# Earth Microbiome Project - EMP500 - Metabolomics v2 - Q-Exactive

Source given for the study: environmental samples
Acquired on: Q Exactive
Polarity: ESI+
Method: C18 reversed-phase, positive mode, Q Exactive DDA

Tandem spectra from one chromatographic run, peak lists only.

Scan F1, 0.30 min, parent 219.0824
m/z         Intensität
219.083     100.0
159.050     86.5
177.061     44.5
82.945      21.6
62.982      12.4
86.993      9.3
90.977      5.4
202.056     4.2
84.081      3.4
130.086     2.5
116.985     1.7
98.975      1.4
84.044      1.4
169.907     1.3
174.103     1.2
72.081      1.2
90.055      1.2

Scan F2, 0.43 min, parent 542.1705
m/z         Intensität
174.038     100.0
290.085     38.4
159.028     26.1
275.074     3.7
426.318     2.2
66.055      1.5
57.945      1.4

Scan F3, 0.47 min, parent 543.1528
m/z         Intensität
159.028     100.0
174.039     30.0
275.075     17.0
291.064     14.2
290.086     11.2
175.039     3.4
449.471     3.0
534.533     2.7
513.887     2.7
135.024     2.5

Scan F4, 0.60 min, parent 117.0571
m/z         Intensität
57.935      100.0
97.007      79.7
75.935      68.0
58.065      66.5
59.073      65.9
93.946      54.2
76.933      43.5
94.943      38.6
72.937      32.8
99.099      22.9
107.955     19.1
56.965      17.6

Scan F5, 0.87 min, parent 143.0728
m/z         Intensität
120.023     100.0
84.960      23.9
97.007      21.3
143.073     9.8
78.997      9.2
102.013     3.5
80.052      3.0

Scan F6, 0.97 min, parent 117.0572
m/z         Intensität
117.057     100.0
57.935      84.3
97.008      58.9
59.073      42.4
76.933      32.4
75.936      27.8
58.066      25.7
80.945      23.6
91.933      20.8

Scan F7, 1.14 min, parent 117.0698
m/z         Intensität
117.070     100.0
57.935      96.1
80.945      68.5
59.073      66.5
97.008      50.8
72.937      44.3
76.933      35.6
58.066      31.3
114.024     30.7
98.956      29.2
55.935      27.0

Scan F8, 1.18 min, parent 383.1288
m/z         Intensität
223.029     100.0
221.014     13.1
241.039     12.0
235.214     5.4
105.918     5.2
141.854     5.1
118.141     4.9
103.140     4.8
86.965      4.4

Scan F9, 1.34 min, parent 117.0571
m/z         Intensität
57.935      100.0
76.933      41.2
72.937      37.4
117.058     35.6
80.945      35.2
97.008      33.0
56.965      28.4
59.073      27.0
98.955      25.1
69.893      19.5

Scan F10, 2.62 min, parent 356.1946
m/z         Intensität
248.061     100.0
356.194     96.6
271.140     13.5
184.100     11.2
69.083      5.2
82.990      5.0

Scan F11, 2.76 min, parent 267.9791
m/z         Intensität
225.968     100.0
117.057     32.2
267.979     29.7
143.073     27.2
197.973     6.0
169.052     4.4
145.052     3.7
187.063     2.5
217.958     1.7
239.958     1.7
222.981     1.6
67.967      1.3

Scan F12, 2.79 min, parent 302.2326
m/z         Intensität
302.232     100.0
287.208     14.0
256.190     11.7
112.075     7.7
116.070     7.4
110.060     6.2
266.794     5.0

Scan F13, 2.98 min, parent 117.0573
m/z         Intensität
117.057     100.0
97.008      26.7
59.073      14.9
100.112     11.8
91.054      10.9
74.937      9.9
75.936      9.0
57.935      8.3

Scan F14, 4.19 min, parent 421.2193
m/z         Intensität
421.218     100.0
225.043     49.1
243.053     26.4
357.100     15.6
375.109     9.4
403.204     4.9
104.129     4.5
340.774     4.2
193.878     4.2
338.902     4.1
193.042     4.0
117.122     3.5
75.034      3.4

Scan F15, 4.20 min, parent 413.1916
m/z         Intensität
413.190     100.0
201.050     20.4
395.180     14.4
62.982      6.6
219.806     5.6
316.656     5.5
147.866     4.8
55.899      4.6
53.062      4.2

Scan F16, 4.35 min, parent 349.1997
m/z         Intensität
349.198     100.0
93.070      18.1
139.075     16.7
109.065     15.2
121.065     15.0
57.034      13.0
81.070      11.6
147.080     11.2
95.085      10.6
87.044      9.7
331.188     8.9
91.054      8.8
127.076     8.6
161.096     8.1
81.033      7.8
131.085     7.8
313.178     7.4
143.086     7.3
79.054      6.9
109.028     6.7
115.987     6.6
105.070     6.5
322.872     6.3
199.096     6.3

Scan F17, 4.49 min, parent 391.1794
m/z         Intensität
225.079     100.0
149.023     98.6
253.075     72.8
235.063     58.7
275.096     56.4
373.200     47.6
223.064     43.2
355.157     35.3
207.069     33.5
91.866      30.7
56.965      25.7
183.032     24.3
247.102     22.2
241.075     21.8
94.983      18.9

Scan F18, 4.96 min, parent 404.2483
m/z         Intensität
404.249     100.0
126.021     11.3
91.865      8.4
391.304     6.5
331.915     6.3
311.031     5.9
115.018     5.1
62.919      4.9

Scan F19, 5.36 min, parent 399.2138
m/z         Intensität
399.214     100.0
115.086     14.0
381.203     11.0
93.070      8.3
215.143     8.1
62.982      8.0
232.107     6.6
116.158     6.6
70.066      6.4
198.149     5.6
55.068      4.8

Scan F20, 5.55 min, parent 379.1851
m/z         Intensität
379.185     100.0
321.142     15.3
91.867      10.9
157.101     9.7
170.796     6.0
206.976     5.9

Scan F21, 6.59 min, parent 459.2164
m/z         Intensität
172.952     100.0
228.978     98.3
210.968     92.2
459.218     52.0
154.941     42.0
198.967     31.6
190.962     29.2
136.931     22.7
441.208     21.5
91.866      18.6
216.978     8.6
129.965     6.9
283.853     6.9
249.774     6.7
220.865     6.6
88.013      5.9
108.005     5.7
110.057     5.2
51.944      4.7

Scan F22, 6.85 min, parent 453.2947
m/z         Intensität
453.296     100.0
236.156     43.3
349.288     41.0
407.291     18.6
435.286     14.9
281.302     14.5
237.163     6.5
209.132     3.5
157.101     3.4
299.312     3.3
280.299     3.0
91.866      2.7
218.820     2.0
283.077     2.0
94.921      2.0
152.886     1.8
95.085      1.8
221.132     1.8

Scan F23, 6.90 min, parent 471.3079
m/z         Intensität
471.305     100.0
427.317     34.4
163.073     23.3
453.300     10.7
409.308     7.9
219.950     4.4
197.935     4.1
237.270     4.1
240.015     3.9
103.090     3.8

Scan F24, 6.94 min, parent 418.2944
m/z         Intensität
136.075     100.0
182.081     93.9
165.054     66.3
418.297     53.7
400.290     14.1
382.281     13.2
126.022     11.6
147.043     11.0
81.070      9.9
138.022     9.8
123.044     9.4
91.865      8.6
109.953     8.2
83.086      7.5
55.055      7.3
67.055      7.2
252.792     7.1
119.049     7.0
91.870      6.6
69.070      6.5
71.086      6.1

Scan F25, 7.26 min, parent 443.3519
m/z         Intensität
425.340     100.0
443.348     50.0
407.330     45.8
95.085      32.1
109.101     26.4
191.106     25.2
415.356     24.8
83.086      23.9
69.070      23.2
173.096     22.8
57.070      21.2
71.086      20.4
97.101      18.6
267.174     18.5
81.070      18.3
397.348     18.0
85.101      16.5
123.116     15.1
145.101     14.9
93.070      13.5
183.117     12.9
135.117     12.6
199.113     12.1
299.275     11.7
107.085     11.3
157.101     11.1
159.117     11.0
201.164     11.0

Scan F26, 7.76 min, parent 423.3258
m/z         Intensität
423.331     100.0
405.315     58.9
379.300     34.9
83.086      31.4
123.041     31.4
173.096     29.5
265.158     27.8
69.070      26.5
81.070      24.8
175.112     21.8
57.070      19.8
239.143     17.8
97.101      16.8
199.111     16.0
95.085      15.9
187.112     15.5
109.101     14.7
395.332     13.7
71.086      13.5
191.105     13.1
225.126     13.0
155.010     12.3
55.055      12.2
93.070      11.4
267.175     10.9
145.101     10.7
105.070     10.6
147.117     10.1

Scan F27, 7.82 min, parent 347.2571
m/z         Intensität
83.086      100.0
347.255     79.3
149.132     66.7
329.247     35.5
69.070      30.4
93.070      27.2
107.085     26.3
121.101     22.5
81.070      22.0
95.085      20.7
55.055      19.7
191.106     18.7
57.070      16.1
97.101      15.7
147.117     14.3
71.086      12.7
245.154     12.3
135.117     11.2
233.226     10.8
163.148     10.7
145.101     9.6
109.101     9.0
185.132     8.7
199.149     8.5
177.163     8.4
227.143     7.2
173.096     6.9
123.117     6.7

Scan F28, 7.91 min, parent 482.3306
m/z         Intensität
482.332     100.0
104.107     28.3
436.330     22.1
392.850     8.3
91.869      8.2
97.038      7.8
160.201     7.7

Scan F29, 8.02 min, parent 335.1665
m/z         Intensität
335.166     100.0
333.152     17.3
95.086      12.3
165.037     9.9
72.937      8.4
81.070      7.6
109.102     7.1
159.011     6.7
188.844     6.6
187.003     5.9
126.138     5.8
151.112     5.7
67.055      5.3

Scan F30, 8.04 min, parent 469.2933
m/z         Intensität
469.292     100.0
368.353     11.3
311.294     7.3
91.866      7.1
383.253     7.1
451.342     7.0
312.298     6.2
245.796     6.1
347.773     5.3
406.872     5.2
179.069     5.0
95.096      4.5
148.193     4.3
125.098     4.1
74.962      3.7

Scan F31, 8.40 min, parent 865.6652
m/z         Intensität
467.349     100.0
421.307     43.5
184.073     15.3
86.096      11.2
184.792     7.5
286.939     6.7
226.194     6.2
187.793     5.9
672.308     5.8
312.870     5.7
85.867      5.6
95.078      4.9
51.018      4.5
58.887      4.2

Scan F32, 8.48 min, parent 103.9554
m/z         Intensität
62.929      100.0
60.081      92.5
58.065      15.8

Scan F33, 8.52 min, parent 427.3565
m/z         Intensität
427.361     100.0
409.346     72.7
69.070      32.9
95.085      28.5
191.106     27.6
97.101      24.4
71.086      23.4
81.070      23.3
109.101     22.8
391.335     22.7
83.085      22.4
173.096     21.6
147.116     19.4
57.070      19.2
175.112     19.0
159.116     16.8
123.117     16.4
133.101     16.2
381.352     16.2
145.101     15.6
227.143     14.1
93.070      14.0
107.085     12.5
85.101      12.4
171.116     11.7
121.101     11.6
111.116     11.6
135.116     11.4

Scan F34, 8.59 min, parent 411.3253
m/z         Intensität
411.321     100.0
69.070      93.1
83.086      33.0
313.252     18.9
57.070      18.5
81.070      16.4
159.117     16.3
109.101     15.4
393.352     12.3
157.101     11.1
107.086     11.0
95.086      10.8
183.117     10.8
133.101     10.6
71.086      10.6
123.117     10.2
97.101      10.1
145.101     9.7
171.117     9.2
253.194     9.1
211.147     7.8
119.086     7.6
239.180     7.4
121.101     7.4
85.101      7.2
125.132     7.1
185.132     7.0
131.086     6.3

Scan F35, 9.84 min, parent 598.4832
m/z         Intensität
283.205     100.0
241.158     26.5
175.111     18.9
199.111     8.0
240.150     4.7
171.080     4.6
149.096     3.7
189.126     3.7
525.629     3.6
121.887     3.5
427.900     3.4
453.056     3.3
157.065     3.1
144.898     3.1
147.080     3.0
120.984     2.9

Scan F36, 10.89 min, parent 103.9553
m/z         Intensität
62.929      100.0
60.081      3.5
100.607     2.3
58.127      2.1
87.812      2.1

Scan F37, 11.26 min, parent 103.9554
m/z         Intensität
62.929      100.0
91.868      2.7
60.081      2.2
53.981      1.7

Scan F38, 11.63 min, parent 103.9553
m/z         Intensität
62.929      100.0
60.081      5.9
95.869      2.1
83.928      2.1

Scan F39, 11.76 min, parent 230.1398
m/z         Intensität
230.140     100.0
148.087     25.9

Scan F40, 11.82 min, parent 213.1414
m/z         Intensität
213.141     100.0
145.043     39.2
129.048     27.1
195.131     17.5
197.110     9.3
131.027     8.3
179.099     6.0
63.093      1.9

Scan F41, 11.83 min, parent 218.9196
m/z         Intensität
82.945      100.0
90.977      19.1
88.076      7.6
67.067      4.2
114.025     4.0
50.038      3.8

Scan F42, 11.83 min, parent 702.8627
m/z         Intensität
226.951     100.0
158.964     61.1
90.977      54.0
362.925     12.3
91.866      5.4
294.937     3.5
156.831     2.9
572.005     2.4
351.273     2.3

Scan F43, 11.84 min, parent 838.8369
m/z         Intensität
226.951     100.0
158.964     48.6
90.977      41.1
362.925     17.2
294.934     6.9
504.051     4.8
166.908     4.7
114.962     4.6
172.166     4.5
82.908      4.4

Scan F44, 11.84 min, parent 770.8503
m/z         Intensität
226.951     100.0
158.964     50.9
90.977      46.9
362.926     9.5
276.903     6.3
91.867      5.6
106.959     5.5

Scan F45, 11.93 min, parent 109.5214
m/z         Intensität
87.004      100.0
77.999      12.7
96.009      9.0
67.935      8.7
86.006      6.3
68.943      3.6
72.937      3.5
90.948      2.6
74.998      1.4
68.935      1.2

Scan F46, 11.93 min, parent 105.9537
m/z         Intensität
64.928      100.0
97.008      93.4
78.997      16.8
99.003      8.5
60.987      8.5
65.026      1.6
100.999     1.5
105.953     1.3

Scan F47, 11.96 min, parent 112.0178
m/z         Intensität
89.002      100.0
70.942      89.2
98.007      49.6
88.952      42.2
88.004      11.2
106.963     8.3
71.940      5.3
97.009      5.1
79.996      2.6
107.012     2.3
59.931      1.7

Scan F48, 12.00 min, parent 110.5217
m/z         Intensität
87.004      100.0
88.004      16.8
77.999      15.4
97.009      6.8
96.009      6.1
72.937      5.4
90.948      3.3
108.958     1.4

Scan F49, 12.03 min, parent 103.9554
m/z         Intensität
97.008      100.0
62.929      49.0
78.997      16.7
60.987      7.1
99.003      6.4
60.958      1.6
58.066      1.3

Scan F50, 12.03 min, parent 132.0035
m/z         Intensität
72.937      100.0
113.964     58.6
90.948      52.8
88.004      45.5
122.019     44.2
90.903      26.5
97.009      23.9
99.003      23.7
89.002      18.9
62.929      16.8
121.966     14.3
108.958     10.9
98.007      10.7
115.964     9.3
117.959     3.4
73.029      3.3
108.914     2.5
116.972     2.2
106.015     2.0
100.014     1.6
80.993      1.5
103.956     1.5
104.009     1.4
100.024     1.2
60.081      1.1
126.924     1.1
78.998      1.1

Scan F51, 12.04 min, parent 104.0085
m/z         Intensität
97.008      100.0
62.929      43.8
78.997      18.4
60.987      6.9
99.003      6.4
58.065      1.6
60.958      1.4
